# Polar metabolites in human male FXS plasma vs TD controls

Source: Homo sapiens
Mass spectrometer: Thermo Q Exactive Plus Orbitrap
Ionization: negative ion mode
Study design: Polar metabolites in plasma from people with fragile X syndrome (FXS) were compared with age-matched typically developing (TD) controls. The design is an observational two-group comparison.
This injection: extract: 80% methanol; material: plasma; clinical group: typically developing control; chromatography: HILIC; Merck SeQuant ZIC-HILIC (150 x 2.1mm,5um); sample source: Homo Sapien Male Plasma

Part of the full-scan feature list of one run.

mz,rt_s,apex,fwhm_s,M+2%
241.038,368,1.3e5,14,-
102.026,368,7.4e4,14,-
187.006,368,6.8e4,6,-
301.005,370,6.8e5,16,-
199.037,370,5.4e5,14,-
197.081,370,2.6e5,17,-
135.011,370,1.6e5,104,-
136.990,370,1.1e5,104,-
143.070,370,1.1e5,117,-
100.984,370,1.0e5,267,-
95.012,370,9.2e4,6,-
108.032,370,9.1e4,7,-
163.126,370,6.6e4,7,-
153.030,371,6.3e5,19,-
201.034,371,1.8e5,13,-
163.068,371,1.8e5,9,-
123.901,371,1.1e5,124,-
138.055,371,6.7e4,19,-
162.959,371,6.5e4,13,-
75.007,373,8.4e5,107,-
325.184,373,8.0e5,90,-
157.061,373,2.8e5,16,-
110.043,373,9.8e4,6,-
209.066,373,7.9e4,13,-
118.050,373,7.4e4,19,-
85.028,374,4.8e5,64,-
265.148,374,2.9e5,100,-
140.071,374,2.0e5,103,-
166.017,374,1.9e5,104,-
157.024,374,1.1e5,14,-
127.075,374,1.0e5,16,-
94.991,374,9.9e4,7,-
259.130,374,8.6e4,17,-
298.156,374,7.7e4,84,-
149.994,374,7.3e4,7,-
107.036,374,7.2e4,6,-
146.081,376,6.9e5,16,-
180.033,376,4.4e5,20,-
171.040,376,1.1e5,14,-
245.067,376,9.2e4,16,-
172.964,376,9.0e4,11,-
172.991,376,7.4e4,10,-
109.028,377,1.0e5,87,-
136.998,377,8.8e4,16,-
130.022,377,8.5e4,14,-
91.029,378,7.8e5,6,-
197.031,378,1.2e5,13,-
168.049,378,9.4e4,43,-
215.032,378,8.7e4,14,-
167.020,380,3.6e5,17,-
105.045,381,8.0e5,26,-
124.050,381,7.2e5,6,-
175.062,381,7.0e5,16,-
82.040,381,6.8e5,6,-
107.024,381,6.5e5,11,-
107.043,381,6.2e5,16,-
108.019,381,6.1e5,11,-
99.019,381,5.0e5,6,-
146.035,381,3.8e5,17,-
138.066,381,3.3e5,6,-
94.003,381,3.3e5,4,-
116.024,381,3.2e5,16,-
214.073,381,3.1e5,16,-
150.030,381,2.7e5,13,-
114.018,381,2.7e5,6,-
134.071,381,2.7e5,10,-
166.061,381,2.6e5,6,-
120.019,381,2.5e5,6,-
96.055,381,2.4e5,6,-
196.062,381,2.2e5,17,-
203.093,381,2.2e5,16,-
160.061,381,2.2e5,19,-
152.045,381,2.2e5,9,-
89.013,381,2.1e5,21,-
174.066,381,2.1e5,14,-
113.034,381,2.1e5,20,-
162.078,381,2.0e5,13,-
146.054,381,2.0e5,6,-
147.029,381,1.7e5,21,-
158.071,381,1.7e5,27,-
155.035,381,1.6e5,13,-
169.051,381,1.6e5,29,-
142.040,381,1.6e5,16,-
203.057,381,1.5e5,19,-
229.084,381,1.5e5,4,-
242.104,381,1.5e5,26,-
176.082,381,1.5e5,9,-
199.062,381,1.5e5,29,-
204.089,381,1.5e5,20,-
199.073,381,1.4e5,19,-
185.046,381,1.4e5,13,-
137.046,381,1.4e5,6,-
170.046,381,1.4e5,10,-
143.045,381,1.3e5,10,-
188.093,381,1.3e5,13,-
180.077,381,1.3e5,7,-
149.035,381,1.2e5,13,-
201.089,381,1.1e5,14,-
187.073,381,1.1e5,9,-
213.077,381,1.1e5,26,-
147.055,381,1.1e5,7,-
246.099,381,1.1e5,6,-
212.057,381,1.1e5,16,-
165.040,381,1.0e5,20,-
117.045,381,1.0e5,7,-
149.071,381,9.8e4,9,-
192.022,381,8.7e4,7,-
215.068,381,8.7e4,9,-
126.030,381,8.6e4,9,-
187.081,381,8.5e4,7,-
220.083,381,8.4e4,8,-
207.088,381,7.5e4,7,-
96.044,381,6.8e4,14,-
135.038,381,6.7e4,6,-
152.995,384,2.2e5,13,-
187.097,384,1.9e5,24,-
116.066,384,1.4e5,7,-
320.071,384,1.2e5,14,-
172.965,384,9.6e4,7,-
154.086,384,8.8e4,79,-
240.089,386,1.2e5,7,-
115.029,386,1.1e5,10,-
126.055,386,1.0e5,50,-
140.985,386,8.9e4,47,-
233.078,386,8.7e4,13,-
166.050,386,8.3e4,59,-
256.059,386,7.4e4,37,-
259.095,386,7.0e4,4,-
319.067,387,7.4e5,13,-
255.133,387,1.6e5,12,-
313.931,387,1.4e5,21,-
172.951,387,9.4e4,6,-
187.006,387,7.7e4,9,-
312.019,387,6.5e4,16,-
290.037,388,7.6e5,16,-
121.087,388,3.1e5,14,-
175.072,388,1.1e5,11,-
140.045,388,7.8e4,6,-
141.066,388,6.5e4,9,-
152.001,390,7.0e5,56,-
78.965,390,3.6e5,80,-
300.040,390,2.2e5,49,-
294.888,390,2.0e5,50,-
128.071,390,1.4e5,17,-
235.953,390,9.2e4,19,-
132.065,390,8.7e4,17,-
291.037,390,8.3e4,13,-
117.068,390,8.0e4,13,-
94.950,390,7.3e4,39,-
122.975,391,4.6e5,40,-
286.912,391,3.0e5,33,-
94.976,391,2.1e5,7,-
209.066,391,2.0e5,16,-
144.066,391,1.2e5,74,-
134.972,391,1.2e5,26,-
172.949,391,1.1e5,23,-
124.006,391,1.1e5,39,-
371.868,391,8.7e4,27,-
352.858,391,7.9e4,9,-
372.866,391,7.6e4,25,-
430.836,391,6.5e4,43,-
94.982,393,1.6e5,11,-
172.964,393,8.9e4,11,-
370.869,394,2.7e5,49,-
293.891,394,2.7e5,51,-
207.051,394,1.2e5,39,-
364.889,394,8.2e4,23,-
288.909,394,1.2e5,36,-
155.946,396,6.2e5,83,-
120.065,396,4.4e5,187,-
122.975,396,4.3e5,37,-
220.101,396,8.4e4,31,-
136.998,396,8.0e4,20,-
253.117,396,7.0e4,4,-
146.045,397,8.0e4,10,-
138.022,398,4.0e5,13,-
313.003,398,1.2e5,16,-
251.101,398,1.1e5,4,-
311.004,400,1.9e5,17,-
288.022,401,3.2e5,13,-
119.072,401,2.6e5,13,-
180.059,401,1.7e5,9,-
99.044,401,8.7e4,48,-
165.066,401,6.9e4,9,-
133.051,403,5.7e5,10,-
191.056,403,3.1e5,19,-
309.007,403,2.9e5,20,-
217.108,403,8.5e4,7,-
366.053,403,7.9e4,29,-
220.083,403,7.4e4,10,-
79.029,403,7.1e4,6,-
202.048,404,4.0e5,17,-
79.956,404,1.0e5,39,-
119.049,404,9.7e4,9,-
169.080,404,7.9e4,6,-
407.902,404,7.7e4,50,-
150.022,406,2.5e5,19,-
413.999,406,2.0e5,13,19
187.108,406,1.7e5,16,-
95.013,406,7.1e4,13,-
